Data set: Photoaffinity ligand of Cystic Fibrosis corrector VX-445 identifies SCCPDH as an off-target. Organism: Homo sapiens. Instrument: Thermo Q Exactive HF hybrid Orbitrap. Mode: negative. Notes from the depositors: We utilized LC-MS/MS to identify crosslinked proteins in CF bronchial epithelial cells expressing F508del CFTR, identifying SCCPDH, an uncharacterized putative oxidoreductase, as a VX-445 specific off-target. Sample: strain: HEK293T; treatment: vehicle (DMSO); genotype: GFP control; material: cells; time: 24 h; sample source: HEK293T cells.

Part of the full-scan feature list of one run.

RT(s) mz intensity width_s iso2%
149 231.967 1.8e5 4 -
149 455.013 5.5e4 3 -
149 325.007 8.6e4 5 -
149 485.338 7.1e4 6 -
149 144.958 4.8e4 4 -
150 229.952 1.1e5 3 -
150 192.998 1.1e5 12 -
150 774.530 5.8e4 4 -
150 89.232 2.4e5 5 -
150 760.514 1.3e5 5 -
150 351.008 7.4e4 12 -
151 187.037 1.2e5 3 -
151 323.007 1.0e5 8 -
151 339.008 7.1e4 4 -
151 189.048 6.4e4 3 -
151 218.470 4.7e4 2 -
151 886.554 8.4e4 6 -
151 437.022 6.4e4 6 -
151 162.998 6.0e4 8 -
151 305.023 6.4e4 4 -
151 288.986 6.2e4 4 -
151 202.041 5.5e4 4 -
152 368.999 5.2e4 5 -
152 308.998 7.5e4 8 -
152 341.004 7.2e4 35 -
152 761.518 5.6e4 2 -
152 144.959 5.4e4 7 -
152 789.549 5.7e4 6 -
152 515.015 3.9e4 13 -
153 465.017 4.7e4 8 -
153 155.951 7.7e4 16 -
153 142.992 3.5e4 5 -
153 788.546 1.1e5 7 -
153 226.994 6.1e4 6 -
153 415.021 4.6e4 7 -
153 358.995 4.2e4 2 -
153 298.996 4.1e4 2 -
153 154.992 4.0e4 20 -
153 440.998 3.3e4 2 -
153 221.012 1.7e5 8 -
153 252.088 1.2e5 6 -
153 885.551 1.1e5 7 -
153 99.926 8.3e4 18 -
153 187.089 2.8e4 5 -
154 162.838 5.8e4 3 -
154 223.019 4.3e4 3 -
154 250.995 4.3e4 4 -
154 334.997 4.1e4 2 -
154 238.995 4.9e4 5 -
154 87.009 2.1e5 4 -
154 174.059 1.0e5 9 -
154 319.002 5.2e4 9 -
154 239.003 4.5e4 3 -
154 451.002 3.9e4 9 -
154 451.039 3.8e4 2 -
154 335.013 2.7e4 17 -
154 188.949 7.1e4 17 -
154 455.014 4.9e4 29 -
154 483.008 3.7e4 5 -
154 128.996 3.2e4 3 -
154 186.994 2.8e4 4 -
155 356.999 4.3e4 8 -
155 551.033 3.4e4 2 -
155 268.985 3.3e4 3 -
155 218.470 2.6e4 1 -
155 94.995 5.6e4 7 -
155 285.000 4.0e4 2 -
155 175.060 3.5e4 5 -
155 491.017 2.5e4 4 -
155 406.996 3.1e4 2 -
155 315.007 2.6e4 12 -
155 419.032 4.4e4 5 -
155 214.993 3.3e4 3 -
155 353.024 3.1e4 3 -
155 324.993 2.6e4 12 -
156 180.989 7.0e4 2 -
156 385.010 3.4e4 5 -
156 421.012 3.2e4 7 -
156 331.002 2.4e4 2 -
156 337.029 4.3e4 20 -
156 91.031 2.8e4 4 -
156 304.987 2.8e4 12 -
156 539.034 2.7e4 1 -
156 479.034 2.7e4 9 -
156 611.034 2.5e4 9 -
156 169.069 2.5e4 4 -
156 244.968 5.7e4 6 -
156 545.025 3.8e4 7 -
156 228.990 3.4e4 7 -
156 452.998 2.6e4 2 -
156 241.973 2.5e4 10 -
156 204.791 3.3e4 4 -
156 266.990 2.5e4 1 -
157 833.520 4.2e4 12 -
157 473.004 4.1e4 11 -
157 320.998 4.0e4 5 -
157 418.996 3.2e4 10 -
157 445.012 3.1e4 16 -
157 471.008 3.0e4 7 -
157 298.996 2.6e4 2 -
157 367.020 2.6e4 2 -
157 609.038 2.6e4 2 -
157 212.997 2.6e4 3 -
157 507.009 2.5e4 2 -
157 150.055 5.5e4 5 -
157 358.995 4.3e4 4 -
157 223.000 4.1e4 18 -
157 334.997 3.3e4 4 -
157 439.002 3.3e4 9 -
157 369.035 2.9e4 5 -
157 274.996 2.5e4 7 -
157 160.841 5.3e4 3 -
157 527.034 2.8e4 5 -
157 305.003 2.6e4 16 -
157 495.009 2.5e4 8 -
158 887.567 6.7e4 13 -
158 276.991 4.8e4 23 -
158 116.995 4.0e4 8 -
158 196.072 3.7e4 5 -
158 513.019 3.1e4 18 -
158 563.016 3.1e4 4 -
158 168.066 2.1e5 8 -
158 373.010 6.3e4 25 -
158 417.017 3.2e4 4 -
158 208.984 3.0e4 3 -
158 449.023 3.0e4 5 -
158 451.039 2.8e4 22 -
158 348.993 2.7e4 4 -
158 293.033 2.6e4 2 -
158 453.018 4.0e4 5 -
158 192.989 3.7e4 32 -
158 569.023 3.5e4 2 -
158 435.007 2.8e4 14 -
158 211.000 2.7e4 3 -
158 509.024 2.5e4 10 -
158 403.001 2.4e4 13 -
158 80.917 8.6e4 12 -
158 189.040 3.7e4 6 -
158 577.032 2.8e4 17 -
158 523.002 2.6e4 5 -
159 269.005 2.6e4 4 -
159 593.043 2.6e4 3 -
159 417.000 3.4e4 20 -
159 443.014 2.9e4 4 -
159 413.005 2.8e4 18 -
159 252.994 2.7e4 4 -
159 859.536 2.5e4 6 -
159 267.006 2.5e4 8 -
159 435.027 2.4e4 3 -
159 222.764 8.3e4 10 -
159 336.993 4.8e4 7 -
159 487.020 4.2e4 9 -
159 202.993 4.0e4 8 -
159 497.024 3.7e4 6 -
159 519.026 3.2e4 6 -
159 332.998 3.1e4 5 -
159 265.010 2.7e4 22 -
159 499.021 2.7e4 17 -
159 597.019 2.6e4 11 -
160 106.040 1.8e5 2 -
160 862.555 5.3e4 11 -
160 423.007 4.5e4 24 -
160 89.040 1.0e5 4 -
160 224.762 6.6e4 8 -
160 180.812 3.4e4 7 -
160 223.007 3.3e4 2 -
160 467.014 3.2e4 15 -
160 226.761 2.5e4 4 -
160 481.013 3.5e4 16 -
160 289.012 3.2e4 15 -
160 789.549 3.1e4 2 -
160 389.005 3.0e4 22 -
160 386.990 2.9e4 3 -
160 861.552 1.0e5 12 -
160 220.766 3.7e4 8 -
161 111.008 1.2e5 6 -
161 78.919 8.1e4 9 -
161 240.990 3.6e4 4 -
161 212.997 2.6e4 2 -
161 85.029 1.6e5 4 -
161 463.002 3.1e4 4 -
161 401.005 4.5e4 19 -
161 551.033 2.7e4 13 -
161 374.989 2.4e4 7 -
161 300.991 3.3e4 14 -
161 531.009 2.6e4 2 -
161 175.013 2.4e4 6 -
162 106.040 8.1e4 1 -
162 565.012 2.6e4 12 -
162 83.025 6.6e4 2 -
162 109.040 3.1e4 5 -
162 447.027 3.7e4 10 -
162 477.018 2.8e4 14 -
162 75.009 2.6e4 9 -
162 451.022 2.5e4 2 -
162 223.008 2.5e4 6 -
162 268.985 2.4e4 8 -
163 395.014 2.6e4 13 -
163 191.013 2.5e4 4 -
164 381.019 3.3e4 11 -
164 307.002 3.0e4 7 -
164 427.021 2.5e4 6 -
164 176.817 5.9e4 12 -
164 545.025 2.7e4 11 -
164 469.012 2.4e4 5 -
164 178.815 8.8e4 13 -
164 194.988 4.2e4 9 -
164 204.791 3.6e4 5 -
164 206.789 3.3e4 8 -
164 579.028 3.0e4 10 -
164 338.988 2.5e4 11 -
164 509.006 2.4e4 8 -
165 828.564 2.8e4 6 -
165 499.003 2.9e4 14 -
165 255.026 2.6e4 9 -
165 106.041 1.8e5 1 -
165 115.020 1.6e5 7 -
165 835.536 1.2e5 12 -
165 889.582 2.9e4 10 -
166 204.989 2.8e4 16 -
166 131.054 5.3e4 5 -
166 384.994 2.5e4 14 -
167 445.031 2.4e4 7 -
167 863.568 1.3e5 11 -
167 349.013 3.6e4 22 -
167 136.862 2.6e4 4 -
168 132.867 9.9e4 3 -
168 242.064 5.2e4 5 -
168 232.932 2.6e4 33 -
168 331.002 2.4e4 16 -
168 836.540 5.9e4 12 -
168 431.016 3.7e4 12 -
168 190.060 3.2e4 9 -
169 267.010 2.7e4 20 -
169 136.862 3.8e4 2 -
169 864.571 6.4e4 13 -
169 247.000 3.0e4 32 -
169 206.988 2.7e4 17 -
169 140.985 4.8e4 11 -
170 188.061 1.3e5 9 -
170 317.007 3.8e4 14 -
171 134.046 1.7e5 3 -
171 162.838 2.0e5 5 -
171 136.862 4.9e4 3 -
171 187.941 5.8e4 22 -
173 162.838 1.9e5 2 -
173 94.995 4.8e4 12 -
174 141.867 2.5e4 24 -
174 313.052 3.3e4 20 -
175 160.841 2.4e5 47 -
175 134.046 2.6e5 4 -
175 106.041 5.8e4 3 -
176 162.838 2.2e5 11 -
176 187.860 6.9e4 22 -
177 189.857 4.2e4 25 -
178 134.046 2.4e5 9 -
178 162.022 7.1e4 6 -
179 189.033 1.4e5 5 -
179 164.835 7.3e4 55 -
179 155.045 3.7e4 5 -
180 265.083 7.2e4 5 -
181 135.030 2.5e4 12 -
182 160.061 1.6e5 3 -
182 178.920 6.8e4 30 -
182 106.040 4.7e4 2 -
183 174.001 4.7e4 24 -
184 162.838 2.1e5 4 -
184 132.867 1.8e5 17 -
185 146.965 2.7e4 20 -
186 192.033 2.5e4 8 -
186 106.040 1.2e5 1 -
188 106.041 2.6e5 1 -
188 333.094 1.0e5 11 -
189 243.062 7.0e4 12 -
189 157.011 8.5e4 28 -
190 146.982 3.9e4 22 -
190 281.036 2.7e4 11 -
191 279.039 6.9e4 13 -
191 306.058 4.0e4 13 -
192 162.041 3.8e4 11 -
192 356.121 8.7e4 9 -
192 312.095 1.1e5 14 -
195 329.085 2.4e4 13 -
195 302.066 5.9e4 15 -
196 199.022 1.3e5 17 -
196 106.041 8.7e4 1 -
197 175.024 4.9e4 5 -
198 171.946 4.6e4 48 -
198 331.078 4.3e4 6 -
199 354.106 6.2e4 8 -
199 106.040 4.0e4 2 -
199 230.959 3.9e4 14 -
200 274.950 2.8e4 8 -
200 88.012 7.0e4 11 -
201 201.088 4.6e4 6 -
201 197.006 2.0e5 10 -
201 227.937 3.5e4 12 -
201 171.986 3.5e4 15 -
203 154.995 4.4e4 16 -
203 200.986 3.5e4 5 -
203 151.025 2.1e5 13 -
203 144.967 3.2e4 14 -
203 307.005 2.5e4 5 -
205 371.086 3.4e4 5 -
205 106.041 1.4e5 1 -
206 261.088 2.1e5 9 -
207 106.041 1.3e5 1 -
207 146.965 3.3e4 11 -
210 75.009 6.7e4 19 -
210 106.040 5.6e4 1 -
214 106.041 5.9e4 1 -
215 157.036 2.1e5 12 -
216 146.982 3.0e4 17 -
217 106.041 9.0e4 1 -
220 188.949 3.4e4 33 -
220 173.045 7.8e4 7 -
222 119.034 2.9e4 6 -
223 146.965 3.7e4 18 -
227 307.112 4.0e4 9 -
230 106.041 9.2e4 1 -
230 116.034 3.2e4 7 -
231 245.114 3.3e4 7 -
232 157.011 1.7e5 16 -
232 224.999 3.5e4 21 -
232 282.156 2.6e4 7 -
232 194.103 1.9e5 11 -
232 106.040 4.9e4 1 -
232 201.038 2.2e5 14 -
233 174.001 9.4e4 15 -
233 146.938 8.0e4 24 -
233 192.928 3.3e4 26 -
233 164.996 2.6e4 27 -
234 94.981 1.0e5 8 -
234 146.923 3.1e4 29 -
234 257.005 3.0e4 21 -
234 174.998 2.5e4 17 -
235 180.973 3.0e4 11 -
235 190.928 1.3e5 26 -
235 286.996 3.2e4 22 -
236 273.017 6.8e4 17 -
236 419.032 3.1e4 19 -
236 98.907 3.0e4 15 -
236 399.026 2.7e4 16 -
236 241.010 7.2e4 18 -
236 106.041 7.0e4 1 -
236 170.987 6.6e4 44 -
236 233.004 2.9e4 21 -
236 269.005 2.8e4 18 -
236 307.002 2.8e4 26 -
236 369.035 2.6e4 17 -
236 175.024 4.0e4 5 -
237 171.007 2.6e4 17 -
237 170.996 2.5e4 10 -
237 291.007 7.8e4 19 -
237 200.998 3.0e4 22 -
237 353.004 3.0e4 16 -
237 323.013 7.0e4 20 -
237 337.029 3.9e4 18 -
238 215.023 1.5e5 11 -
238 219.068 4.6e4 10 -
238 230.989 2.4e4 7 -
238 92.996 1.5e5 19 -
238 134.865 1.1e5 18 -
238 144.029 4.6e4 6 -
238 188.998 3.6e4 36 -
238 212.998 3.0e4 4 -
238 135.006 2.6e4 17 -
238 167.055 1.2e5 10 -
238 106.040 8.7e4 2 -
238 332.997 2.4e4 20 -
239 139.984 2.1e5 11 -
239 349.013 3.2e4 18 -
239 365.024 2.8e4 18 -
239 335.013 2.8e4 19 -
239 197.003 2.6e4 18 -
239 190.993 2.6e4 24 -
239 221.004 2.5e4 19 -
239 231.931 2.0e5 18 -
239 144.102 6.4e4 7 -
239 429.036 2.4e4 16 -
240 134.864 1.8e5 17 -
240 73.029 5.2e4 7 -
240 262.130 4.9e4 7 -
240 145.050 4.4e4 15 -
240 136.861 3.0e4 14 -
240 140.985 2.8e4 19 -
240 207.005 2.6e4 17 -
240 363.009 2.4e4 17 -
240 106.041 7.5e4 2 -
240 254.990 2.7e4 18 -
241 209.004 6.8e4 17 -
241 301.012 3.6e4 19 -
241 133.050 3.3e4 15 -
241 236.999 3.1e4 16 -
241 447.027 3.1e4 19 -
241 187.047 3.1e4 16 -
241 159.007 3.0e4 16 -
241 214.033 5.4e4 5 -
241 152.996 4.8e4 28 -
241 188.092 4.2e4 6 -
